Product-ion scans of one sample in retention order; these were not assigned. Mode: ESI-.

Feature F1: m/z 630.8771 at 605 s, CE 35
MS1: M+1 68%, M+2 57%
289.036 (5)
402.884 (15)
516.864 (100)

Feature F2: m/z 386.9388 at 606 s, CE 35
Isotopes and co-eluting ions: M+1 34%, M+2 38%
272.907 (100)

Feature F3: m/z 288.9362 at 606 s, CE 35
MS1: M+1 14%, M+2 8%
158.925 (9)
174.906 (100)
244.977 (27)

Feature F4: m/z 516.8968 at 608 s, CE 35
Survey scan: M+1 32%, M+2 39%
273.029 (6)
288.970 (9)
402.918 (100)

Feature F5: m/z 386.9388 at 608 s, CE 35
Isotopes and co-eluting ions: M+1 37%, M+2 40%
272.943 (100)

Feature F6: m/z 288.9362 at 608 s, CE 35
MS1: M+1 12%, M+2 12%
158.967 (10)
174.895 (100)
245.001 (28)

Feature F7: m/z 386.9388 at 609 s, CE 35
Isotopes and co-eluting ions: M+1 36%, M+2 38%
272.927 (100)

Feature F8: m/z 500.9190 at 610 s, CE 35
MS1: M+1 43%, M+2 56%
273.038 (50)
386.925 (100)

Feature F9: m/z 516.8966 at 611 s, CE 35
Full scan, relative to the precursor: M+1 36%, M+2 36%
273.073 (5)
289.019 (11)
402.995 (100)

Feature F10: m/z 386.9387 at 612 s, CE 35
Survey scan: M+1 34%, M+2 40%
272.947 (100)
273.941 (80)

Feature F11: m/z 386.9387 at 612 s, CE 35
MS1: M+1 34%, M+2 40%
272.979 (59)
274.012 (39)
275.028 (100)

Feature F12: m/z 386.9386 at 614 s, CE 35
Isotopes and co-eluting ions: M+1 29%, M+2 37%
272.967 (100)
273.976 (73)

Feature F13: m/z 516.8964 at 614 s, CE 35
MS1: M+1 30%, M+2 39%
273.091 (5)
274.041 (9)
288.973 (8)
290.056 (7)
402.905 (40)
404.004 (100)

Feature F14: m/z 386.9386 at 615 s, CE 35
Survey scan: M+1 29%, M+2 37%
272.979 (62)
274.018 (47)
275.038 (100)

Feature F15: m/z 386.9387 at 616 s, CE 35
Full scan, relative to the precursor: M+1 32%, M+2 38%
272.965 (77)
273.964 (100)

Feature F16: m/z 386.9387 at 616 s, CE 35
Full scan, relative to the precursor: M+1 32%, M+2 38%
272.992 (52)
273.983 (28)
275.028 (100)

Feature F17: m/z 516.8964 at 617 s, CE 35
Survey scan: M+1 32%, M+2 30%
273.017 (3)
289.088 (8)
305.039 (4)
402.947 (60)
404.200 (17)
404.949 (100)
472.732 (4)

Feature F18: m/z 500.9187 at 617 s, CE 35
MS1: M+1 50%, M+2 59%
158.874 (6)
272.995 (88)
274.004 (33)
385.746 (3)
386.868 (100)
387.990 (91)
389.190 (3)
455.905 (12)
457.788 (4)

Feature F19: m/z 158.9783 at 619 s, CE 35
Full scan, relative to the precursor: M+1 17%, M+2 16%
114.876 (100)
130.958 (6)

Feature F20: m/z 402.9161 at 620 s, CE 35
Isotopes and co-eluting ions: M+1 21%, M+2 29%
174.889 (3)
275.013 (11)
288.959 (91)
290.062 (24)
291.016 (100)
359.081 (4)
361.028 (4)
386.862 (8)

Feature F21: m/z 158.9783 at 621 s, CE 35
114.852 (100)
130.906 (4)

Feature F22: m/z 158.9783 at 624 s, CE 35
114.891 (100)
130.981 (6)

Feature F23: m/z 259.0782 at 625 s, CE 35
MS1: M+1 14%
196.119 (5)
213.036 (100)
231.042 (20)

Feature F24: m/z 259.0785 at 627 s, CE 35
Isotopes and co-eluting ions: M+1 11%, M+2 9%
174.857 (4)
196.011 (4)
213.094 (100)
231.104 (17)

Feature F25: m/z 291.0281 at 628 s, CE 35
161.014 (5)
174.953 (34)
175.899 (7)
176.960 (8)
245.088 (98)
247.120 (100)
272.986 (7)

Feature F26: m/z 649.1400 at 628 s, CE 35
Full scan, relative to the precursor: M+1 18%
288.938 (7)
305.035 (9)
405.106 (19)
419.236 (9)
474.868 (24)
499.331 (9)
503.142 (14)
551.011 (10)
602.980 (49)
605.285 (100)

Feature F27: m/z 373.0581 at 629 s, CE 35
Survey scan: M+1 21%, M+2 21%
114.961 (6)
158.969 (73)
259.146 (31)
289.057 (100)
304.974 (20)
311.132 (4)
327.054 (18)
328.938 (6)
343.046 (4)
344.913 (5)

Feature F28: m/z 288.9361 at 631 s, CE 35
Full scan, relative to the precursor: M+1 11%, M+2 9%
158.987 (10)
174.891 (100)
204.996 (3)
243.113 (7)
244.937 (26)

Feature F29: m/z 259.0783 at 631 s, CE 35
174.977 (100)
190.862 (6)
195.976 (5)
213.164 (95)
231.004 (22)

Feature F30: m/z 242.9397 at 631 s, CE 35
158.920 (100)
174.970 (7)

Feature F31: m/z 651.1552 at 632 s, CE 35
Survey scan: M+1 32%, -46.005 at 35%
421.138 (30)
535.871 (20)
558.984 (15)
565.141 (13)
566.606 (100)
588.754 (12)
602.745 (18)
604.985 (42)
606.881 (17)
633.965 (15)

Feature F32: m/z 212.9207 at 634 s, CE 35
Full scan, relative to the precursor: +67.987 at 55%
128.883 (100)

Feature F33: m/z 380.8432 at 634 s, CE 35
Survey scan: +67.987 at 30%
128.928 (6)
212.804 (8)
296.725 (100)

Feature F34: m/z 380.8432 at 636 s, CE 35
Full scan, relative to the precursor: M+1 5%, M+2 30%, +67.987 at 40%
128.942 (6)
212.818 (7)
296.769 (100)

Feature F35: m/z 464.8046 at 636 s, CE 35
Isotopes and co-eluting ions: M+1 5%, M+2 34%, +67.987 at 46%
296.763 (29)
380.670 (100)

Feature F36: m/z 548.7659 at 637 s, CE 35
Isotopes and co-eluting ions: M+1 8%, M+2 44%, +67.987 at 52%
296.784 (15)
380.116 (9)
380.737 (54)
464.483 (100)

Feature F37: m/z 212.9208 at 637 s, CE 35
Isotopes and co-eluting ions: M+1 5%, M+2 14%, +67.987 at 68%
128.856 (100)

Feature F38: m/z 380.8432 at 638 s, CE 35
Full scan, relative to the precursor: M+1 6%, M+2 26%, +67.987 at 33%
128.902 (5)
212.761 (5)
296.782 (100)

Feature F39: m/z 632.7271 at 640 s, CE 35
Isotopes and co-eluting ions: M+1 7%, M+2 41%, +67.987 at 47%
296.933 (30)
380.699 (27)
464.495 (100)
509.040 (5)
548.554 (88)
612.416 (5)

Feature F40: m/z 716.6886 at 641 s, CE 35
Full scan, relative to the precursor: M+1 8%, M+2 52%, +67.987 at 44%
380.779 (55)
464.409 (51)
548.505 (84)
632.224 (100)

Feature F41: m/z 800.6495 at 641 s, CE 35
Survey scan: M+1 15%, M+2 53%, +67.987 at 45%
463.893 (4)
548.487 (86)
632.385 (100)
716.296 (96)

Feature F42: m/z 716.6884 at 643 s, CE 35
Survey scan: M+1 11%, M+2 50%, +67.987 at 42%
380.678 (27)
411.906 (10)
547.869 (9)
548.605 (100)
558.033 (4)
632.381 (56)

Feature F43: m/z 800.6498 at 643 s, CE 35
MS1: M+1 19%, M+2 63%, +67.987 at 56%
296.842 (4)
548.483 (100)
631.911 (20)
632.535 (87)
716.286 (91)

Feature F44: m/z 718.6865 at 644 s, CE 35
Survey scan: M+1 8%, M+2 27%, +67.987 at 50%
296.976 (14)
381.051 (11)
464.408 (11)
466.547 (46)
548.681 (26)
550.520 (64)
606.964 (22)
634.034 (100)
634.675 (42)
673.643 (41)

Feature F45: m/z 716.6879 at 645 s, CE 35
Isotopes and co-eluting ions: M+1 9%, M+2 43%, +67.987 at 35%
296.946 (13)
464.869 (4)
526.027 (11)
548.624 (84)
632.637 (100)

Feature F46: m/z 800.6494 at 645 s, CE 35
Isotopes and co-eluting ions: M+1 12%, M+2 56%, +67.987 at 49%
296.826 (4)
380.683 (24)
548.474 (98)
631.948 (18)
632.566 (100)
715.685 (15)
716.369 (97)

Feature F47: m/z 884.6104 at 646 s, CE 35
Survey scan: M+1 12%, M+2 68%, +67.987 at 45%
296.727 (6)
464.080 (13)
464.727 (20)
548.508 (80)
631.948 (14)
632.572 (91)
715.748 (12)
716.434 (100)
799.223 (14)
800.305 (88)

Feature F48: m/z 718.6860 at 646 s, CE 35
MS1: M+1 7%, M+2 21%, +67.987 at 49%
380.468 (10)
466.469 (15)
467.098 (15)
548.594 (10)
550.615 (100)
634.676 (90)

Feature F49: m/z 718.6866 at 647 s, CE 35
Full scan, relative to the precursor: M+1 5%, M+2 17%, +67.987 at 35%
380.969 (6)
464.402 (19)
465.692 (8)
548.827 (6)
549.919 (17)
550.690 (11)
632.854 (4)
634.406 (100)

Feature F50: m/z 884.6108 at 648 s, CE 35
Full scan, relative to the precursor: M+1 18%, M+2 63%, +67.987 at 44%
464.474 (7)
548.398 (13)
632.351 (27)
716.329 (71)
756.435 (4)
799.778 (14)
800.411 (100)

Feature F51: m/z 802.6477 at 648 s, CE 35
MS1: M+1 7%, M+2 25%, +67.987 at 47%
464.504 (6)
466.486 (5)
548.250 (8)
550.437 (18)
632.595 (12)
633.710 (4)
634.569 (36)
716.265 (17)
717.713 (16)
718.424 (100)

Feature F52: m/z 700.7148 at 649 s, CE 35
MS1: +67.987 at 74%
532.829 (6)
614.644 (12)
616.696 (100)

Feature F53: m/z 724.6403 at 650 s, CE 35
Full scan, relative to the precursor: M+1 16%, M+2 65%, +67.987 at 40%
556.650 (20)
586.784 (15)
588.873 (3)
640.588 (100)

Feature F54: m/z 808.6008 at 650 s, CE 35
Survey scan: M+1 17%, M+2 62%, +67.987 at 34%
556.599 (8)
632.701 (5)
640.469 (43)
724.473 (100)

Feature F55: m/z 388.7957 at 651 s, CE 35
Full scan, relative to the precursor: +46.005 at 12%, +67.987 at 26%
304.848 (100)

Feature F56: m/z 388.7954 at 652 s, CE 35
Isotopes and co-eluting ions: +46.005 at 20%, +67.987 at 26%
304.913 (100)

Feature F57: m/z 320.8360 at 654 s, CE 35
236.877 (15)
274.827 (100)

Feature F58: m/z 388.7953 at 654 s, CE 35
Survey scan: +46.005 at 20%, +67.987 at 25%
304.934 (100)

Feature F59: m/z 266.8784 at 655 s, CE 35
182.928 (100)
220.945 (44)

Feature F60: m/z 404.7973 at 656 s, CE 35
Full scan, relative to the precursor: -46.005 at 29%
220.975 (34)
245.194 (18)
249.074 (100)
264.898 (80)
267.125 (49)
298.855 (24)
359.220 (12)

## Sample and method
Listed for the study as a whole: Petroselinum crispum, blank sample
Instrument: LTQ-FT (Thermo Fisher Scientific)
Sample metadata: tissue: shoot; organism: Petroselinum crispum; treatment: cultivation shelf grown, 34S labeled
Data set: LC-MS analysis of parsley
